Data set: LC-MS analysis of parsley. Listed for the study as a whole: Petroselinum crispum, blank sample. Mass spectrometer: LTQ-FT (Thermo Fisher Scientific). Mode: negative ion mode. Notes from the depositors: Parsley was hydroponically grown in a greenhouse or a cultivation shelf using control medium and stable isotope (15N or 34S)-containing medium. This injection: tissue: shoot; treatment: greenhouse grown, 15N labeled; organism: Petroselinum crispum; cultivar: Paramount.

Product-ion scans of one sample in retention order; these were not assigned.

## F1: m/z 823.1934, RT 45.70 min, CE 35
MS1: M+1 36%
666.9417 100
805.5815 72
487.1944 60
762.4980 56
763.5718 47

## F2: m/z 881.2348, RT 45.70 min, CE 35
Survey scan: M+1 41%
607.0208 100

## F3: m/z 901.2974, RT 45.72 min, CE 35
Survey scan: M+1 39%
883.2785 100
779.6942 49
493.4137 18
797.0125 16
859.5049 11

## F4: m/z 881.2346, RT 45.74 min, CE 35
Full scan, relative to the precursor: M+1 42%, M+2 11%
864.4523 100
762.2953 45

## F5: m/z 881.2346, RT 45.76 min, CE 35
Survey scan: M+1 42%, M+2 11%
705.6055 100
519.2439 91
797.1528 64
611.4719 56
780.5651 54
665.7461 50
839.5132 50
419.3214 47
585.3813 44
483.3623 38
707.3616 34
658.8988 32
663.0963 32
719.1088 32

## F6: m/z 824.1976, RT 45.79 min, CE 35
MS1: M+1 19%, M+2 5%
764.0756 100
367.9424 98
804.3223 85
647.6522 35
477.4536 23
787.5699 23

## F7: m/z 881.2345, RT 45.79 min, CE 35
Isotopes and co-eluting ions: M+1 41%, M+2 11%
796.6016 100
470.2932 62
847.2296 55
669.6736 44
683.5156 37
797.6848 34
706.4782 32
823.3954 32
469.2060 29
657.3926 29
705.7667 25
665.4078 24
399.2626 19
721.4456 18

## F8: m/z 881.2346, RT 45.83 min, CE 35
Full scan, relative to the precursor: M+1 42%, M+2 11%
865.1105 100
839.4582 90
715.4520 82
483.2733 77
767.3314 68
761.4062 43
851.3279 41
753.1389 40
721.1674 29
664.6146 28
661.1800 27
327.1352 25
703.5667 18
669.6006 18

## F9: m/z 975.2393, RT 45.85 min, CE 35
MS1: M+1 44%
957.2734 100
799.3688 24
637.6337 20
411.1477 18
665.4568 16
367.0336 14
619.3939 14
797.5236 13
885.9949 8
843.2228 7
931.2073 5

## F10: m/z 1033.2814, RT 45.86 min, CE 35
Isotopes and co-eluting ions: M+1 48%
1033.6960 100

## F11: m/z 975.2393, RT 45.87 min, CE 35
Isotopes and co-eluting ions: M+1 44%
958.4930 100
896.6828 51
700.6885 40
710.3373 35
799.4560 33
619.3300 30
781.2969 26
506.3047 25
957.7068 21
939.5515 18
814.2393 12

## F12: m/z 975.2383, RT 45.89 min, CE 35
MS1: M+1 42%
957.4741 100
799.4932 57
410.9779 49
956.7121 39
367.1239 35
637.2401 17
843.4915 17
619.5920 12
493.4127 10
517.4734 10
638.2436 8
616.3246 8
505.6017 8
939.5459 6

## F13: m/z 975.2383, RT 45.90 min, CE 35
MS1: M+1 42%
896.6473 100
957.4955 76
800.7243 65
958.6354 65
619.4447 61
637.6251 31
825.4344 25

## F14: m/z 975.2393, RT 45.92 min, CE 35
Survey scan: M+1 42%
367.0353 100
957.3775 100
505.2650 72
799.2905 57
411.0202 39
325.3627 21
626.9625 16
637.5496 15
930.6068 11
676.2979 10
725.4655 8

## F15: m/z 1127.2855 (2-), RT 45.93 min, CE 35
563.0985 100

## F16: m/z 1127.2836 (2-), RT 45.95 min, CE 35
563.1683 100

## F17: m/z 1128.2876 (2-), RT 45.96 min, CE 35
563.2546 100
564.1410 75
834.2008 17
921.4160 7
431.3615 7
1034.1443 4

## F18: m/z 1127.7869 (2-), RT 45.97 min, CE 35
563.1494 100

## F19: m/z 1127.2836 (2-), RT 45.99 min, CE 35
563.2803 100

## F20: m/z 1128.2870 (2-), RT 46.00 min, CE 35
563.1632 100
564.2665 59
832.3519 23
1007.1675 17
429.2734 16
1034.4613 15
431.2820 9

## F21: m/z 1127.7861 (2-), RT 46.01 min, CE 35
563.2573 100

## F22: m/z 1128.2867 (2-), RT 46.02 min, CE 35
563.5831 100
564.2605 77
975.1398 7

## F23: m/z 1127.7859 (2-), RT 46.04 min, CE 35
563.1733 100

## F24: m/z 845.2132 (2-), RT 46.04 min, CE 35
826.3777 100
827.4201 99
669.3896 30
507.5279 23
668.2708 14
765.4472 13
809.3268 11
667.5385 11
506.2871 10
345.3494 9
683.5176 8
783.4784 8
785.5606 7
790.5153 6

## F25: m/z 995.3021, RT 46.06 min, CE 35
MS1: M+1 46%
562.9246 100
975.8032 32

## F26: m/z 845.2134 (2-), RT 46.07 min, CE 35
826.3599 100
827.4440 98
668.4354 33
669.4299 28
667.3291 21
814.3521 14
507.3921 12
506.3275 10
785.5066 10
764.3902 9
345.2853 9
665.4221 7
666.3663 7
683.5960 6

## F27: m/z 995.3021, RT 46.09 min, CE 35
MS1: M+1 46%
978.7919 100

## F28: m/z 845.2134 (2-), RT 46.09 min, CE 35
563.2147 100
1126.8207 67
1126.1523 16
827.3485 13
669.5436 4
828.4399 3
783.3724 2
507.4305 2

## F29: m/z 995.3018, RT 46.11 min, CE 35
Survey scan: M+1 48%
974.7185 100
563.2542 45
863.6372 24
875.3452 13

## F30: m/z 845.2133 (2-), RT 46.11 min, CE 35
826.3902 100
827.4337 80
668.3643 32
669.3756 23
506.3959 14
650.5916 11
763.9731 10
507.5001 10
809.5401 8
785.3345 7
782.4875 7
651.5043 6
765.0496 6
814.2923 5

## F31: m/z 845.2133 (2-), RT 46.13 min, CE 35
563.2158 100
1126.6326 91
827.3152 5

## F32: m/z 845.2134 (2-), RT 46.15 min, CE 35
563.2358 100
1126.6954 83
827.4112 9
669.4466 4

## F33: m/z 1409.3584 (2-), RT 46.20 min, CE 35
1111.3179 100

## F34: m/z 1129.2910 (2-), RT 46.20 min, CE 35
564.1818 100
563.1540 97
565.1508 9
431.2660 4
432.2617 3
1110.3977 2

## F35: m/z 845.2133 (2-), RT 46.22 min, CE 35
827.3406 100
669.5728 39
828.5352 29
668.7093 15
507.4888 13
784.4844 10
563.2355 8
783.4758 7
670.5400 5
665.7098 4
1126.9546 4
683.3109 4
506.3605 4
345.4303 3

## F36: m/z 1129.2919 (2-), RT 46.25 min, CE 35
563.1678 100
564.1870 93
565.2236 12
953.3361 4
1111.5925 4
431.1017 4
1085.4131 2
952.5530 2
630.2570 2

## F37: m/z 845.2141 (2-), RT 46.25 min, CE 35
827.4139 100
669.2953 28
563.2326 26
1127.6062 22
828.4754 19
507.4772 12
1126.5813 11
564.3183 9
670.4565 7
683.5063 6
506.7350 5
765.4792 4
709.2690 3
801.6552 3

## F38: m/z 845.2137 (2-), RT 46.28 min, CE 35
827.4051 100
669.5244 31
828.4842 27
563.2894 25
1127.7772 21
1126.8528 13
670.5331 12
564.2941 11
507.5026 10
683.1437 7
765.5687 5
665.5303 5
668.6075 5
809.5994 4

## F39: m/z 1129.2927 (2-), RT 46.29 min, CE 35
563.1330 100
564.1792 98
953.4104 22
565.2395 18
1067.3909 4
433.5267 4
999.7208 4
924.3521 4
1079.1283 3
562.5238 3
661.3171 3
342.2820 3
444.0336 2
1111.3291 2

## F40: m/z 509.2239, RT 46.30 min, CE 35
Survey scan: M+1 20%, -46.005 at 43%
193.0266 100
337.1722 68
463.2638 61
347.2894 22
355.2198 19
235.0204 18
491.3511 13
448.3524 11
466.3449 7
449.2876 4
464.8912 4
175.0677 3
447.3079 3
369.0853 3

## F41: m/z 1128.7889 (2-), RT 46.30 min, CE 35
563.2158 100
564.2114 85

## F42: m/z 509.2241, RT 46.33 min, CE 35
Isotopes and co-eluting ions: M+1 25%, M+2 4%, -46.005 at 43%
193.0790 100
337.1654 78
347.2117 47
355.1823 22
463.2313 17
235.1031 16
491.3356 11
467.4567 6
494.3015 3
466.3987 3
163.0736 3
449.3298 3
448.2094 3
389.2313 2

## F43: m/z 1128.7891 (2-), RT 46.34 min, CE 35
563.1642 100
564.1181 94

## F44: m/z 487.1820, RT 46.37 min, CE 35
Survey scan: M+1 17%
469.2047 100
427.2675 59
399.1967 49
174.9897 48
173.0788 26
193.0196 25
337.2503 19
369.0930 18
325.1115 17
425.2816 15
235.0878 13
335.2822 13
441.0594 12
307.1602 11

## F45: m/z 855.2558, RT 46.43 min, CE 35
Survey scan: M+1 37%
679.1246 100
795.4060 67
693.4036 56
767.2336 52
837.3604 42
811.2429 30
383.0192 26
675.3972 26
766.3373 21
810.2314 16
823.2232 16
737.2234 13
836.3799 13
813.4011 13

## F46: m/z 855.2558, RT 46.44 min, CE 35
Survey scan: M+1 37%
693.4926 100
812.2321 97
694.2928 84
676.3680 81
680.0003 79
837.8074 74
796.2818 66
563.3755 61
838.4764 50
824.3294 41
662.3434 41
814.6188 34
734.3452 34
679.3527 27

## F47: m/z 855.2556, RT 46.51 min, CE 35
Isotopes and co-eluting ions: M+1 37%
680.3923 100
694.4053 96
838.3449 83
676.3422 65
796.3443 56
693.6517 49
518.3289 32
708.6306 26
770.2579 24
573.2331 22
766.4836 20
768.3677 17
736.3405 17
692.8185 17

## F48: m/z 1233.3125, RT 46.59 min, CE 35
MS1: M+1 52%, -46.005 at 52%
1199.4447 100
1189.4683 93
1172.6940 87
1053.6182 58
550.2462 52
1214.6819 51
1213.1843 38
608.9233 36
939.3727 36
927.8551 27
1040.9729 21

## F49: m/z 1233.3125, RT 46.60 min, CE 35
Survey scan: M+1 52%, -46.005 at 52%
686.2433 100
715.1260 98
1213.9619 75
1197.7388 63
813.7636 56
943.3461 51
699.8006 38
1216.1121 25

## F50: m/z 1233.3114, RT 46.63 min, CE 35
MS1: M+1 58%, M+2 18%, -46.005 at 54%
1212.7881 100
932.9716 78
788.8403 63
1213.5066 62
1083.5051 27
648.2327 22
928.2947 21
769.1548 17
1200.7456 17
560.0371 14
447.3734 12

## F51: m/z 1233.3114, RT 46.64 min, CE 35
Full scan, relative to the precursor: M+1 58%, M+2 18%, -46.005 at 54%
707.0602 100
1214.0410 39
1190.4512 36
433.3367 31
723.1857 27
1216.6525 26
1189.8187 24
1215.9214 22
643.8258 17

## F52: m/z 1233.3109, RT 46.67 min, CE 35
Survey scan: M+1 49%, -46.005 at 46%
1213.0822 100
911.1602 61
893.6843 60
682.3899 56
1037.9044 33
1215.1954 29
891.5426 28
715.6224 21
1057.7441 18
1200.9741 18

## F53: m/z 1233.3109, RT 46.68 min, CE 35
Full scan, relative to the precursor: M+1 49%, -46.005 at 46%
1214.4890 100
1058.6995 33

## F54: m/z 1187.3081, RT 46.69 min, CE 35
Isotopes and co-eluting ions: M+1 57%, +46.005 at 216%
593.1560 100
671.1638 15
1011.3583 13
400.4811 10
852.0659 8
846.1362 7
917.0787 7
597.1306 6
1143.1975 5
887.7621 4
1097.1704 4
1055.7360 4
461.3481 3
563.4336 3

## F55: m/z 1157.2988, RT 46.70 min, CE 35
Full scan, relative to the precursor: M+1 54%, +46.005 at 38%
563.2703 100
593.1461 28
1123.4268 13
1139.3718 8
752.5822 7
718.5421 6
981.2645 6
871.4326 5
540.8936 5
833.3933 5
1058.9584 4
473.3239 3
1124.4911 3
542.9423 2

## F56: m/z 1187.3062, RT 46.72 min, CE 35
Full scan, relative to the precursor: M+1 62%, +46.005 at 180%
593.3788 100
1059.6562 12
875.0516 11
723.2111 10
917.3629 9
563.1742 8
1025.5614 6
1169.2744 6
1010.7266 5
736.9775 5
1101.1128 5
623.6554 5
1009.5026 4
340.9431 4

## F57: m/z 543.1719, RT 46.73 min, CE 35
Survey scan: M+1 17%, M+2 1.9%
421.1379 100
403.1821 29
511.2231 6
385.2477 5
359.2083 4
525.2579 4
499.2985 2
498.6906 2

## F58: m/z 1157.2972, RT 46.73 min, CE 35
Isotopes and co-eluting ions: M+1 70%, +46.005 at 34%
563.2024 100
593.2576 44
1037.0883 14
1138.9041 12
885.2126 11
980.4923 11
1109.4875 10
779.9768 9
777.5062 7
1113.4094 6
979.4889 5
379.1887 5
1097.2632 5
781.2866 5

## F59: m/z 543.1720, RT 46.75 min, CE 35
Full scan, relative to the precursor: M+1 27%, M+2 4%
421.2159 100
403.1354 32
511.2405 7
385.1298 5
525.0836 5
359.2092 4
327.1340 3
377.2203 2

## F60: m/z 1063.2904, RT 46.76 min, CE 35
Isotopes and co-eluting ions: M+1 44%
887.5111 100
1045.5010 57
1019.3331 55
925.3993 36
1030.7324 31
737.5511 27
924.4474 22
621.6339 21
957.2306 18
975.1016 13
909.5103 13
631.1776 11
1001.1692 10
529.0569 10

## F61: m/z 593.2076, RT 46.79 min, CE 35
299.1075 100
284.0393 25
549.2551 22
461.1111 13
285.1879 10
341.1519 4
473.1019 3
447.1901 2

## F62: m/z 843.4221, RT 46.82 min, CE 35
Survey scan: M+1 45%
825.4490 100
665.3738 41
667.4875 30
505.3632 27
824.7772 14
813.3910 9
763.4727 7
807.4265 6
781.5570 6
343.3596 5
783.5070 5
649.3460 5
666.8806 4
826.4138 3

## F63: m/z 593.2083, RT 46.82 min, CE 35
299.0590 100
549.2139 23
284.0593 23
461.1793 9
285.0475 7
341.1530 4
473.2191 3

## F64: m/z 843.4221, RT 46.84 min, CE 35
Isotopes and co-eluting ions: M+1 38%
825.3813 100
667.4769 29
665.4664 22
505.4473 19
813.4344 8
824.3297 8
807.2156 6
781.4570 5
681.4930 5
783.4901 4
343.2589 4
763.4404 3
649.4290 3
666.7726 3

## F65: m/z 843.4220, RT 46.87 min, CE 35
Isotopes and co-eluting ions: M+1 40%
825.3199 100
667.3556 28
665.3640 27
505.4362 17
763.4413 5
813.4370 5
807.3995 5
781.5546 4
343.3266 4
783.5704 4
826.4069 2
487.3521 2

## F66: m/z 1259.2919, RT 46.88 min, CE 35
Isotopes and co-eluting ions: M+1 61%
935.2223 100
783.2473 32
1171.7952 29
1083.6263 25
827.6083 24
922.9387 23
1223.5620 20
1141.4736 18
1241.2605 13

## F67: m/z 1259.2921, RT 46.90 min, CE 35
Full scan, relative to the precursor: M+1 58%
787.6284 100
1089.1726 95
1163.4707 86
959.4507 81
1195.4404 77
577.4626 72
724.8784 63

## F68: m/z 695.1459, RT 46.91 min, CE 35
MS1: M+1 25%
651.1866 100
677.2843 28
519.3588 13
665.4062 5
635.3275 4
357.4366 4
575.2593 4
676.0953 3
337.1787 3
663.2216 2

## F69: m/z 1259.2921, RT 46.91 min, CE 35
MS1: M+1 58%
709.4457 100
1223.4573 81
1241.3240 71
1130.2118 66
1102.4719 63
826.2926 47

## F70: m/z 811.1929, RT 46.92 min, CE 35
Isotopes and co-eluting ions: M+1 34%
767.1899 100

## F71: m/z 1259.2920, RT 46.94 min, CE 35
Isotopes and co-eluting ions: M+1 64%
1241.4114 100
1226.3635 67
808.5328 41
941.4132 38
1240.1976 38
935.5248 30
857.2345 29
1139.3044 25
928.4606 24
663.1821 22
741.3022 21

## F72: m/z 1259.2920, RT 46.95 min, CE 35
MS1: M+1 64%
1114.7733 100
658.0955 61
1167.1082 54
1108.2273 51
1097.4790 41
809.1652 39
1226.2887 32
923.2510 32
888.0414 28
868.0687 23
439.3403 23
902.1915 23

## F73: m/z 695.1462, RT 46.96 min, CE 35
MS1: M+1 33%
677.3652 100
519.4009 87
651.2903 48
676.5402 40
357.3028 38
665.2278 28
501.4020 14
635.4445 12
659.2599 10
615.2592 8
517.4477 7
508.2104 5
575.3478 5
650.2347 5

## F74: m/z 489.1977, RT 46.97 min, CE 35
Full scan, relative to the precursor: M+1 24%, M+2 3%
471.2846 100
429.3035 63
175.0349 26
443.2889 25
285.0607 21
173.0070 16
157.0280 11
427.2327 11
283.9694 9
371.3463 7
193.0324 5
453.2961 5
308.9915 4
447.3419 4

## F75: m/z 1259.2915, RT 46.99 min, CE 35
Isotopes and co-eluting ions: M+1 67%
1241.2599 100
1083.4758 82
456.5302 74
816.4692 41
976.4677 27

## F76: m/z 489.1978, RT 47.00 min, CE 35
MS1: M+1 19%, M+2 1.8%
471.2419 100
429.1936 55
174.9911 22
285.1561 21
173.0902 18
284.0594 16
371.2811 15
157.0462 8
193.0999 7
427.0237 7
445.0258 6
453.1987 6
443.2481 5
470.0228 5

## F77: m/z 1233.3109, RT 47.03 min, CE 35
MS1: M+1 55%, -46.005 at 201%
635.1277 100
890.5719 51
825.5687 47
1058.6373 40
1010.8748 32

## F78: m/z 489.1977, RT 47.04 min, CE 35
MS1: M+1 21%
471.1779 100
429.1823 58
443.2013 44
285.1158 42
175.1096 41
427.3227 20
173.1497 14
193.0026 13
371.3484 12
157.0095 11
284.1234 11
337.0721 10
309.1995 10
453.1414 9

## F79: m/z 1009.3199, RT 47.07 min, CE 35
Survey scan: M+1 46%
593.1565 100
845.0562 16
949.3701 16
593.9647 13
703.4456 10
685.6222 10
833.1482 10
991.3959 9
977.4060 9
903.1655 8
919.6130 7
639.1995 7
757.5553 7
990.1787 6

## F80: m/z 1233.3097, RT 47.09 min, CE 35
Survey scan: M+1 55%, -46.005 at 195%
653.1487 100
469.1054 76
640.1550 38

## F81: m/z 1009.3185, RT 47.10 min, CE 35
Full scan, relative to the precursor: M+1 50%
593.1826 100
991.0410 73
833.1511 38
991.6805 17
965.5149 17
563.0967 14
592.1392 13
828.3777 10
907.4843 9
921.4417 9
339.2034 8
795.1625 8
683.5217 7
562.3752 7

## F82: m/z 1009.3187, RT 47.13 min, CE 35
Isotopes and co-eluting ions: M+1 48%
593.1919 100
991.3911 19
645.1998 16
949.5439 14
847.7444 12
937.3494 9
797.2306 8
473.2150 8
909.4048 8
833.0056 7
623.3981 7
639.6031 6
545.2924 6
559.4904 6

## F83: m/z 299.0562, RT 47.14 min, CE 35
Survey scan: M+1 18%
284.0645 100

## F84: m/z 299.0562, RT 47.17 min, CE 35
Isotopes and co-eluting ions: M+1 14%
284.0479 100

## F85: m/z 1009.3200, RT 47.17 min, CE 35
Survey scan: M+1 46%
967.1776 100
835.4788 64
993.5891 52
917.4324 49
417.1567 48
399.2993 37
563.4475 33
593.1838 31
865.1632 29
786.0774 26
595.2377 25
655.7498 25
514.6180 25
601.8276 24

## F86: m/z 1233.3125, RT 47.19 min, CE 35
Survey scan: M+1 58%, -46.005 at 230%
1086.1277 100
933.2018 66
1212.9835 62
1213.6407 45
631.1119 35
1049.7184 33
607.3611 33
1200.7053 33
923.5001 23
1191.1621 20
499.1492 19
560.4154 19
743.3341 19
729.0952 18

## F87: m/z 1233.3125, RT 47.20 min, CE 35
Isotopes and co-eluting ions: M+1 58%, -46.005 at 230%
890.2150 100
1179.2496 52
816.3487 22
1072.6119 20
770.4437 18

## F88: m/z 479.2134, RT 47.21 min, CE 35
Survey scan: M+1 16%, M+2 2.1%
461.1919 100
419.2714 82
303.2232 68
175.0491 30
443.1324 23
361.3677 19
417.2479 17
317.2392 15
161.0705 11
156.9606 9
347.3022 6
346.3455 6
435.3410 5
158.9424 5

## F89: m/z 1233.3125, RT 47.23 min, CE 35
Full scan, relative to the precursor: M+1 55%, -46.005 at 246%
1190.9561 100
1071.3378 59
1053.3431 47
771.2380 40
1069.3922 36
1171.4406 33
652.7135 33
931.5118 32
644.2287 20
639.4448 20
1123.9507 19
871.3641 19
877.1542 14
615.9321 12

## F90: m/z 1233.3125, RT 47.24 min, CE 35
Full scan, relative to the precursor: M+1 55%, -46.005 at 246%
934.1439 100
910.4727 83
658.1457 75
1190.2935 55
642.4498 55
536.5675 45
698.1742 22
624.2054 22
802.2040 22

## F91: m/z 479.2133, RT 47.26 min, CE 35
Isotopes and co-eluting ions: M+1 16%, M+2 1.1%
461.3086 100
303.2663 83
419.2099 76
174.9809 29
361.3654 26
160.9826 23
157.0164 13
417.3469 13
443.3271 13
435.2798 12
317.2602 12
159.0242 9
343.2598 8
347.3191 7
